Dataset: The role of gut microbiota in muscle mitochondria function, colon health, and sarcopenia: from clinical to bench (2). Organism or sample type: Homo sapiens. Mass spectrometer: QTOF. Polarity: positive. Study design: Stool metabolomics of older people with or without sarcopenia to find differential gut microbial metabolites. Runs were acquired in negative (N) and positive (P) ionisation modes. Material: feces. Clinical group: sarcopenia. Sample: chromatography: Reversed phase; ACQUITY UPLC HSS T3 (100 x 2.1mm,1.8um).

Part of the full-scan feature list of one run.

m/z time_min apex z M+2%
329.184 5.52 3.2e3 1 -
395.290 5.55 6.0e3 1 -
379.295 5.58 8.0e3 - -
211.133 5.59 1.2e4 1 -
251.125 5.59 6.6e3 1 -
278.175 5.59 3.2e3 1 -
229.143 5.59 1.6e3 - -
337.212 5.62 3.7e3 1 -
305.185 5.62 2.4e3 1 24
359.194 5.62 1.7e3 - -
128.027 5.63 2.6e3 - -
369.224 5.65 2.1e3 1 -
427.267 5.65 1.0e4 1 3
457.222 5.65 7.0e3 1 -
359.062 5.68 6.8e4 1 24
379.296 5.70 7.3e4 1 2
383.327 5.73 6.6e3 1 -
335.160 5.76 3.3e4 1 2
302.162 5.76 6.6e3 1 -
365.171 5.76 2.0e3 1 -
319.165 5.77 3.3e3 1 -
361.285 5.78 4.3e3 1 -
226.180 5.80 2.9e3 1 -
266.173 5.80 2.6e3 - -
429.282 5.83 7.7e3 1 -
459.237 5.85 3.4e3 1 -
331.165 5.99 6.0e3 1 7
363.191 6.06 1.7e3 - -
461.253 6.08 1.1e4 1 4
381.311 6.08 4.9e3 1 -
427.266 6.08 4.3e3 1 -
443.242 6.08 2.5e3 1 -
943.479 6.08 1.6e3 1 -
489.245 6.10 3.4e3 1 -
467.263 6.11 1.9e3 1 -
519.259 6.12 1.4e4 1 5
841.386 6.12 3.6e3 1 -
501.247 6.12 3.0e3 1 -
541.240 6.13 7.9e3 1 5
363.191 6.14 4.0e3 1 -
416.352 6.14 3.0e3 1 -
301.155 6.19 6.4e4 1 -
601.301 6.19 3.0e3 - -
303.168 6.19 2.8e3 1 -
323.136 6.19 2.1e3 - -
602.306 6.19 2.0e3 1 -
635.342 6.20 4.0e3 1 -
839.370 6.20 1.6e3 1 -
633.327 6.21 1.4e4 1 -
333.182 6.22 1.6e5 1 1
517.242 6.22 3.0e3 1 -
227.126 6.23 8.1e4 1 1
87.044 6.23 4.2e4 1 -
205.143 6.23 8.8e3 1 -
302.172 6.25 3.5e3 1 -
323.183 6.27 1.8e3 - -
274.275 6.31 1.7e5 1 1
318.301 6.37 6.1e4 1 1
362.326 6.43 6.1e3 1 -
418.213 6.48 2.2e4 1 -
589.301 6.49 4.6e3 1 -
591.316 6.50 3.7e3 1 -
420.228 6.58 1.1e4 1 -
343.295 6.58 1.1e4 1 -
240.233 6.58 2.0e3 - -
228.196 6.63 9.5e3 1 -
250.177 6.63 4.9e3 1 -
877.674 6.68 1.6e3 1 -
272.128 6.69 3.9e3 1 -
443.243 6.78 9.4e3 1 5
907.457 6.78 2.5e3 1 -
471.235 6.83 2.2e3 1 -
185.115 6.86 2.5e3 - -
292.235 6.87 3.5e4 1 2
452.283 6.97 2.3e3 1 -
470.384 7.13 2.2e3 1 -
595.348 7.15 7.7e3 1 15
593.332 7.17 1.1e4 1 -
591.317 7.20 8.2e3 1 -
302.306 7.23 3.0e4 1 1
346.332 7.27 7.5e3 1 -
300.290 7.30 2.4e3 1 -
369.347 7.32 2.7e3 1 -
415.211 7.35 7.0e3 1 5
437.193 7.35 1.8e3 - -
515.233 7.37 2.1e3 1 -
286.145 7.42 1.6e5 1 1
571.280 7.42 5.5e3 1 6
593.261 7.42 3.6e3 1 -
308.125 7.42 6.2e3 1 -
201.055 7.42 2.5e3 - -
357.279 7.46 2.2e3 1 -
288.160 7.47 1.7e4 1 -
553.210 7.47 2.5e3 1 -
393.287 7.57 2.5e5 1 1
376.260 7.57 9.5e4 1 1
398.242 7.57 7.0e4 1 1
773.493 7.57 3.9e4 1 5
751.510 7.57 7.0e3 1 9
414.215 7.57 3.8e3 1 8
